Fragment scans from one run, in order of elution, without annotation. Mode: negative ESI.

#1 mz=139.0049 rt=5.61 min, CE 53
# mz	norm. int. %
53.907	33.50
55.019	100.00
59.014	40.14
103.943	45.85
139.004	46.73

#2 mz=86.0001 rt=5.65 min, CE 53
# mz	norm. int. %
52.121	4.13
63.897	4.93
66.788	4.17
78.506	4.20
86.000	100.00

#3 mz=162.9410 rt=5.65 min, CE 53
# mz	norm. int. %
61.988	100.00
62.038	2.32
91.993	2.57

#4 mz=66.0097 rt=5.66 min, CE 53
# mz	norm. int. %
53.431	1.01
66.010	100.00

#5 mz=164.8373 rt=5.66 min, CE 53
# mz	norm. int. %
61.989	100.00
91.993	48.54
164.837	69.38

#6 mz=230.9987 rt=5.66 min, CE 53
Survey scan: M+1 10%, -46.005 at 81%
# mz	norm. int. %
61.989	20.35
68.996	100.00
98.125	18.73
112.969	21.66

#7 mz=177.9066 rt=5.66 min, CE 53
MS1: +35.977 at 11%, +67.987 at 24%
# mz	norm. int. %
52.754	13.44
60.638	16.25
61.442	19.04
61.662	15.47
61.988	100.00
62.328	17.02
68.379	17.54
76.730	17.90
83.938	16.78
91.989	19.69
129.659	18.29

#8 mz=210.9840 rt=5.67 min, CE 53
# mz	norm. int. %
59.468	70.75
64.041	79.25
67.001	73.24
73.870	78.66
111.707	96.00
112.259	100.00
119.404	81.35
196.407	98.00

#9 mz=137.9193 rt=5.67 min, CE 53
# mz	norm. int. %
61.989	100.00
62.372	15.93
64.855	14.22

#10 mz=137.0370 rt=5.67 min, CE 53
# mz	norm. int. %
65.999	100.00
67.085	41.49
96.974	42.13

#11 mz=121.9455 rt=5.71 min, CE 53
# mz	norm. int. %
61.197	2.34
61.524	2.47
61.988	100.00
69.764	2.42
70.135	3.17
89.593	2.62
94.031	2.98

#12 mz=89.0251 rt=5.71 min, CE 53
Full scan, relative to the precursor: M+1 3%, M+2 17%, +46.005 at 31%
# mz	norm. int. %
50.077	11.87
56.850	10.67
59.270	10.36
62.856	11.47
78.961	12.78
89.025	100.00

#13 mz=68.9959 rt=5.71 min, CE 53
# mz	norm. int. %
57.648	100.00
61.262	81.55
62.678	82.52
66.985	89.84

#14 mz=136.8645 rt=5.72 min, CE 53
# mz	norm. int. %
58.003	18.98
65.999	53.66
80.966	25.27
93.873	22.38
136.864	100.00

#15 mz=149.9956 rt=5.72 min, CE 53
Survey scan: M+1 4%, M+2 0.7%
# mz	norm. int. %
53.250	70.90
63.343	86.18
69.590	81.30
93.982	100.00

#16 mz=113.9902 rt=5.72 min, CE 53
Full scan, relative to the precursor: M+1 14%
# mz	norm. int. %
51.847	37.04
56.327	42.19
68.996	100.00
69.999	73.93

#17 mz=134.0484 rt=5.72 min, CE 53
# mz	norm. int. %
51.646	36.50
52.062	28.25
74.722	42.14
81.663	34.03
134.049	100.00

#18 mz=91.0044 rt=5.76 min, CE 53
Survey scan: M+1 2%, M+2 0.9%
# mz	norm. int. %
66.486	87.84
74.237	100.00
80.946	87.74
88.589	90.33

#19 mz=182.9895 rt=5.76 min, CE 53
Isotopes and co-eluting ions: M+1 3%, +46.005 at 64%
# mz	norm. int. %
68.996	100.00
112.987	25.27

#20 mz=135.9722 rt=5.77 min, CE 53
# mz	norm. int. %
61.988	100.00
65.999	6.21
69.909	4.82
91.989	11.76
91.994	6.54
135.972	24.10

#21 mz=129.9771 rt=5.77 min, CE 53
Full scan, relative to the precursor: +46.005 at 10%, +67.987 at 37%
# mz	norm. int. %
61.988	100.00
66.010	10.62
89.007	9.57
91.993	17.44
113.970	10.52

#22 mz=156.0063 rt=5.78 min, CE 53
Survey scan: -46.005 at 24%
# mz	norm. int. %
57.976	76.51
85.005	100.00
91.992	63.18
93.092	55.71

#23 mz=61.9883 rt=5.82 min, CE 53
# mz	norm. int. %
61.988	100.00

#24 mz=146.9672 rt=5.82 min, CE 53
# mz	norm. int. %
61.988	100.00

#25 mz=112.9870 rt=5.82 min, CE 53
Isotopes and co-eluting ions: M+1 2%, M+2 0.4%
# mz	norm. int. %
68.996	100.00
112.987	4.20

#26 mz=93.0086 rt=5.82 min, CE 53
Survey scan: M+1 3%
# mz	norm. int. %
64.007	25.76
65.015	100.00
65.999	33.64
93.010	92.87

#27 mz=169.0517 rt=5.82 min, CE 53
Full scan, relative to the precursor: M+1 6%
# mz	norm. int. %
67.019	80.86
79.928	59.33
79.958	75.49
82.978	70.75
83.014	100.00
128.005	69.14
129.832	58.40

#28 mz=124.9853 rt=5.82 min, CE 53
# mz	norm. int. %
58.557	2.47
59.164	2.33
60.500	2.56
61.988	100.00
80.528	3.33
91.990	5.07
96.961	3.88
106.176	3.05

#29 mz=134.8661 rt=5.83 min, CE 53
# mz	norm. int. %
65.014	13.50
91.993	6.73
92.026	23.36
99.927	9.64
107.070	5.39
134.867	100.00

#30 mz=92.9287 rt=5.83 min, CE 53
# mz	norm. int. %
64.007	36.68
65.015	100.00
65.999	31.07
84.033	25.05
89.944	27.48
92.929	80.68

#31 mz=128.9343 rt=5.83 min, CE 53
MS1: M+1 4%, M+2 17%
# mz	norm. int. %
57.354	12.32
66.530	12.47
83.317	14.88
84.944	100.00
88.026	15.49
100.168	13.87
105.511	13.84
118.616	15.20

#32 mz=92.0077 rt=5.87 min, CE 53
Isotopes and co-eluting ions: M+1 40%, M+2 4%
# mz	norm. int. %
50.752	84.03
53.587	83.03
53.656	100.00
58.881	97.56
63.784	84.78
77.251	95.77

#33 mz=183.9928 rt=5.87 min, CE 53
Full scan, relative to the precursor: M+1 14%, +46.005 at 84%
# mz	norm. int. %
68.996	100.00
69.999	52.39
88.992	3.70
91.991	7.57
112.987	9.48
113.990	28.08
137.907	7.69

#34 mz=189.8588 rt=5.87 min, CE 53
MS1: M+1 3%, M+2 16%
# mz	norm. int. %
61.988	100.00
74.109	6.68
90.891	6.02
91.991	14.05
143.867	48.05
161.877	30.18

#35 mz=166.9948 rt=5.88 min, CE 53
# mz	norm. int. %
56.399	23.16
59.934	18.92
62.114	18.05
68.996	100.00
80.416	16.82
100.157	17.66
101.620	18.97

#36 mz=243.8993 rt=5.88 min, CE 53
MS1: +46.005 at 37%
# mz	norm. int. %
53.954	12.85
61.988	100.00
81.934	13.64
91.991	21.26

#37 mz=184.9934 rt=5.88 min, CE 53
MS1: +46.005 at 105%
# mz	norm. int. %
64.013	24.54
68.996	100.00
91.991	56.59
145.868	28.15

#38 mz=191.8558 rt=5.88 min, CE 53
# mz	norm. int. %
61.988	100.00
91.993	30.10
92.999	32.81
149.826	23.58
159.163	26.03

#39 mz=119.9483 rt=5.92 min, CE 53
# mz	norm. int. %
61.988	100.00

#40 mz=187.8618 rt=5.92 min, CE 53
# mz	norm. int. %
61.988	100.00
91.990	3.83
111.859	3.45
141.869	65.92
159.880	46.36
187.861	5.27

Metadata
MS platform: Thermo Q Exactive Orbitrap
Run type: blank
Study: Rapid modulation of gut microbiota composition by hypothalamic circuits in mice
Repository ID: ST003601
